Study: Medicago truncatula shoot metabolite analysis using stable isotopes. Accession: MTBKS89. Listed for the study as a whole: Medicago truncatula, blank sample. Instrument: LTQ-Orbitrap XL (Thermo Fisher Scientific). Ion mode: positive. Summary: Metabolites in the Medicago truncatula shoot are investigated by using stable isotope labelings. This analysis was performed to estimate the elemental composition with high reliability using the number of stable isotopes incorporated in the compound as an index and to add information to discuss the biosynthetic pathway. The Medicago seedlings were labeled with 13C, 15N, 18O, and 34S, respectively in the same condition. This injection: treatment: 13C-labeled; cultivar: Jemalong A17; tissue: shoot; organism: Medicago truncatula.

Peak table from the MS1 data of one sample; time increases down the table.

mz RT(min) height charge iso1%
764.388 23.27 2.1e5 - -
340.170 23.27 1.9e5 - -
419.287 23.27 1.7e5 - -
239.077 23.30 5.6e5 - -
240.081 23.30 3.6e5 - -
354.167 23.30 1.5e5 - -
206.067 23.30 1.5e5 - -
379.151 23.30 1.4e5 - -
401.211 23.33 1.4e5 - -
402.215 23.33 1.3e5 - -
403.219 23.33 1.2e5 - -
542.214 23.40 5.2e5 - -
543.218 23.40 4.0e5 - -
544.221 23.40 3.3e5 - -
127.112 23.40 2.6e5 - -
545.225 23.40 2.2e5 - -
817.422 23.40 2.0e5 1 71
546.228 23.40 1.9e5 - -
547.231 23.40 1.3e5 - -
813.409 23.40 1.3e5 - -
548.235 23.40 1.2e5 - -
420.175 23.42 6.6e5 - -
442.248 23.42 4.9e5 - -
419.172 23.42 4.1e5 - -
412.210 23.42 3.8e5 - -
395.183 23.42 3.6e5 - -
219.577 23.42 3.2e5 - -
220.079 23.42 3.1e5 - -
382.189 23.42 2.9e5 - -
441.244 23.42 2.8e5 - -
383.193 23.42 2.7e5 - -
381.186 23.42 2.4e5 - -
816.419 23.42 2.1e5 - -
815.416 23.42 2.1e5 - -
411.206 23.42 2.1e5 - -
109.101 23.42 2.0e5 - -
220.580 23.42 2.0e5 - -
394.180 23.42 1.9e5 - -
384.196 23.42 1.8e5 - -
218.574 23.42 1.7e5 - -
440.241 23.42 1.7e5 - -
814.412 23.42 1.5e5 - -
799.392 23.42 1.5e5 - -
380.183 23.42 1.4e5 - -
800.396 23.42 1.2e5 1 80
497.263 23.45 2.0e5 - -
498.266 23.45 1.8e5 1 45
496.260 23.45 1.4e5 - -
495.256 23.45 1.3e5 - -
478.296 23.48 6.5e5 - -
477.292 23.48 4.2e5 - -
161.154 23.48 3.9e5 1 8
496.325 23.48 3.7e5 - -
423.236 23.48 3.7e5 - -
497.329 23.48 3.4e5 - -
424.239 23.48 3.4e5 - -
422.233 23.48 2.9e5 - -
495.322 23.48 2.6e5 - -
476.289 23.48 2.6e5 - -
498.332 23.48 2.0e5 - -
489.247 23.48 2.0e5 - -
490.251 23.48 1.9e5 - -
425.243 23.48 1.9e5 - -
105.091 23.48 1.8e5 - -
256.166 23.48 1.8e5 - -
494.319 23.48 1.8e5 - -
488.244 23.48 1.8e5 - -
257.169 23.48 1.6e5 - -
491.254 23.48 1.5e5 - -
475.285 23.48 1.5e5 - -
501.281 23.48 1.5e5 - -
502.284 23.48 1.4e5 - -
487.241 23.48 1.3e5 - -
475.276 23.62 1.3e5 - -
474.273 23.62 1.2e5 - -
442.248 23.65 5.6e5 - -
413.213 23.65 5.3e5 - -
220.079 23.65 4.6e5 - -
219.577 23.65 4.2e5 - -
395.183 23.65 3.9e5 - -
419.172 23.65 3.8e5 2 34
817.422 23.65 3.7e5 1 76
816.419 23.65 3.6e5 - -
127.112 23.65 3.1e5 1 8
412.210 23.65 3.1e5 - -
815.416 23.65 3.1e5 - -
441.244 23.65 2.8e5 - -
382.189 23.65 2.8e5 - -
219.075 23.65 2.7e5 - -
799.392 23.65 2.6e5 - -
383.193 23.65 2.6e5 - -
800.396 23.65 2.6e5 - -
220.580 23.65 2.6e5 - -
814.412 23.65 2.3e5 - -
109.101 23.65 2.3e5 1 9
801.399 23.65 2.2e5 1 55
798.389 23.65 2.2e5 - -
381.186 23.65 2.0e5 - -
797.386 23.65 2.0e5 - -
394.180 23.65 1.9e5 - -
384.196 23.65 1.8e5 - -
440.241 23.65 1.7e5 - -
820.371 23.65 1.6e5 - -
364.179 23.65 1.6e5 - -
218.574 23.65 1.6e5 - -
365.182 23.65 1.6e5 - -
821.374 23.65 1.6e5 - -
411.206 23.65 1.5e5 - -
813.409 23.65 1.5e5 - -
380.183 23.65 1.4e5 - -
822.377 23.65 1.4e5 - -
363.175 23.65 1.3e5 - -
439.150 23.65 1.3e5 - -
823.381 23.65 1.3e5 - -
812.405 23.65 1.2e5 - -
366.185 23.65 1.2e5 - -
438.147 23.65 1.2e5 - -
203.122 23.78 1.3e5 1 17
814.282 23.81 2.3e5 - -
815.285 23.81 2.0e5 1 80
401.212 23.81 1.9e5 - -
813.279 23.81 1.9e5 - -
812.275 23.81 1.7e5 - -
400.208 23.81 1.7e5 - -
402.215 23.81 1.6e5 - -
403.219 23.81 1.5e5 1 44
794.215 23.81 1.4e5 - -
811.272 23.81 1.4e5 - -
795.218 23.81 1.3e5 1 79
793.212 23.81 1.3e5 - -
453.275 23.89 4.9e5 - -
387.261 23.89 2.8e5 - -
388.264 23.89 2.6e5 - -
430.244 23.89 2.6e5 1 19
454.279 23.89 2.4e5 1 23
449.225 23.89 2.4e5 - -
448.222 23.89 2.3e5 - -
386.257 23.89 2.2e5 - -
447.218 23.89 2.1e5 - -
450.228 23.89 1.7e5 - -
389.268 23.89 1.5e5 1 41
385.254 23.89 1.5e5 - -
446.215 23.89 1.3e5 - -
471.207 23.89 1.2e5 - -
450.265 23.93 6.6e5 - -
447.255 23.93 1.4e5 - -
305.150 23.97 4.8e5 - -
306.153 23.97 3.0e5 - -
307.157 23.97 2.1e5 - -
308.160 23.97 1.7e5 - -
319.197 23.97 1.4e5 - -
318.194 23.97 1.3e5 - -
309.163 23.97 1.3e5 - -
317.190 23.97 1.2e5 - -
726.397 24.00 2.7e5 1 63
294.191 24.00 1.3e5 - -
724.391 24.04 3.7e5 - -
723.387 24.04 3.5e5 - -
725.394 24.04 3.4e5 - -
722.384 24.04 3.1e5 - -
721.380 24.04 2.6e5 - -
720.377 24.04 1.9e5 - -
695.293 24.04 1.7e5 - -
696.297 24.04 1.7e5 - -
697.300 24.04 1.4e5 - -
321.145 24.04 1.4e5 - -
719.374 24.04 1.4e5 - -
698.303 24.04 1.2e5 - -
449.262 24.08 4.7e5 - -
374.218 24.08 4.5e5 1 19
434.242 24.08 4.3e5 - -
256.084 24.08 3.6e5 - -
433.239 24.08 3.6e5 - -
456.224 24.08 3.6e5 - -
435.245 24.08 3.5e5 - -
457.227 24.08 3.5e5 - -
455.221 24.08 3.4e5 - -
255.081 24.08 3.1e5 - -
448.259 24.08 2.8e5 - -
257.088 24.08 2.8e5 - -
432.235 24.08 2.4e5 - -
436.249 24.08 2.4e5 1 40
458.231 24.08 2.3e5 1 40
517.317 24.08 2.2e5 - -
696.396 24.08 2.1e5 - -
454.217 24.08 2.1e5 - -
479.300 24.08 1.7e5 - -
431.232 24.08 1.7e5 - -
236.598 24.08 1.7e5 - -
254.078 24.08 1.6e5 - -
480.303 24.08 1.5e5 - -
679.370 24.08 1.5e5 - -
478.297 24.08 1.4e5 - -
453.214 24.08 1.4e5 - -
236.096 24.08 1.4e5 - -
258.091 24.08 1.4e5 - -
237.100 24.08 1.4e5 - -
477.293 24.08 1.3e5 - -
238.074 24.08 1.2e5 - -
481.307 24.08 1.2e5 - -
